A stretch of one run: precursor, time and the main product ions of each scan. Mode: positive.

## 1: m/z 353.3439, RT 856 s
high (over 30%): 229.1853 247.2071 265.1948 201.2083
mid (10 to 30%): 183.2206 219.1873 173.1569 159.2067 211.2051
low (up to 10%): 187.1529 161.1841 177.1398 145.1720 205.2073 193.2130 155.1536 179.0798 168.1839 221.2248 169.1980 191.1908 283.3549 202.9923

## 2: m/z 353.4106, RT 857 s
high (over 30%): 265.2060 229.1842 247.2200 201.2315
mid (10 to 30%): 173.2166 211.1456 183.2006 187.1493
low (up to 10%): 205.2345 169.1562 219.2187 191.2408 181.2107 128.1307 159.2038 155.1342 167.1288 157.1717 203.1914 189.0855 129.0857 165.1715 221.1797

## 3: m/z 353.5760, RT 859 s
high (over 30%): 229.1708 265.2127 247.1930 201.1937
mid (10 to 30%): 211.2050 183.1826 187.1972 219.2018 157.1837 169.1231
low (up to 10%): 161.1273 159.1544 230.2421 171.2184 203.1278 141.1793 193.2292 283.0909 177.1793 189.2253 248.2533 185.1396 119.1476 165.1658 201.9916 191.2067

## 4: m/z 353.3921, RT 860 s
high (over 30%): 247.2076 229.1936 265.2129 201.2130 183.2032 211.1858
mid (10 to 30%): 219.2073 173.2055 185.1916
low (up to 10%): 159.1929 157.1781 147.1665 161.1244 168.1275 165.1833 205.1949 187.1978 155.1908 193.2305 203.2273 149.1839 191.1911 153.1529 283.2303

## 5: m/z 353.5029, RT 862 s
high (over 30%): 229.2073 247.2192 265.2104 201.2327
mid (10 to 30%): 219.1959 183.2081 173.1665 211.1884 187.1334
low (up to 10%): 159.1957 193.1942 181.1738 137.1622 145.1912 128.1562 155.1931 169.0041 133.1276 203.2061 149.0356 151.1973 123.1425 167.2106 221.2419 230.2729

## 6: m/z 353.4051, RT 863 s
high (over 30%): 229.2350 265.2372 247.1885 183.2215
mid (10 to 30%): 201.1598 219.2021 173.1995 211.1822 185.1498 187.1528 159.2019
low (up to 10%): 203.1678 137.1705 165.1728 205.1644 153.1172 171.1541 193.1421 161.1199 189.0857 157.1506 168.1484 167.1479

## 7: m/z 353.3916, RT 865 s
high (over 30%): 229.1997 265.1735 247.1935 201.2029 219.2231
mid (10 to 30%): 211.1692 183.2151 169.1793 173.1033
low (up to 10%): 171.2125 165.1314 161.0926 119.1567 153.1494 145.1842 175.1168 189.1982 193.2001 179.2291 187.1159 196.2105 185.2106 115.0856 155.1907 203.1823 177.0233 183.9603

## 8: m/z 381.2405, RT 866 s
high (over 30%): 243.1640 261.1993 215.1867 197.1952 225.1780
mid (10 to 30%): 293.2217 179.2024 181.1230 275.1707 201.1438 199.1194 193.1711 187.1607
low (up to 10%): 169.2014 205.1905 247.2025 145.1269 233.1990 129.1456 217.1605 161.1867 165.1673 331.2205 147.0692 307.3046 279.2066 182.2040 157.1837

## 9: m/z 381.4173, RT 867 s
high (over 30%): 243.1964 261.1413 215.1633 275.1838 197.1749 225.1526
mid (10 to 30%): 181.1809 279.1781 199.1451 293.2322 363.2618 201.1140 187.1982 173.1856 233.2391 179.1491 257.1597 161.1371
low (up to 10%): 247.2855 169.1853 203.1219 163.1233 205.2515 265.2421 149.1130 184.1621 221.1463 123.0855

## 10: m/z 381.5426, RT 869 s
high (over 30%): 243.1844 261.1818 215.1546 225.1568
mid (10 to 30%): 197.1719 187.1676 275.2460 181.1540 201.1810 163.1576 247.1903 173.1301 171.2187 257.1509
low (up to 10%): 293.1966 331.1482 217.1966 205.1062 165.1544 169.1862 179.1788 151.1483 210.0804 149.1480 233.2273 363.2732 191.1168 202.8667

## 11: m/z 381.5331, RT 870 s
high (over 30%): 243.1935 261.1978 215.1765 197.1750 275.1901
mid (10 to 30%): 225.1864 199.1659 181.1360 247.2066 187.2223 169.2027 201.2141 279.1967
low (up to 10%): 179.1683 161.1715 293.2294 217.2064 173.1352 205.1609 233.1498 149.1800 349.1071 229.2786 163.1907 145.1860 155.1849 151.1674 367.3357

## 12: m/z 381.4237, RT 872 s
high (over 30%): 243.1996 215.1875 261.1434 225.1375 197.1857
mid (10 to 30%): 275.1896 201.1541 181.1931 199.2148 187.2240 161.2068 149.1638 169.2134 179.2074 279.1016
low (up to 10%): 205.0729 221.1308 293.2029 133.1445 171.1816 247.2800 363.2549 163.1162 233.1222 145.1644 153.0908 157.1582 217.1873

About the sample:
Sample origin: Tithonia diversifolia
Sample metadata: extract: methanol:water 7:3; method: positive mode, ion trap; material: leaves
Title: C.lacinia e T. diversifolia
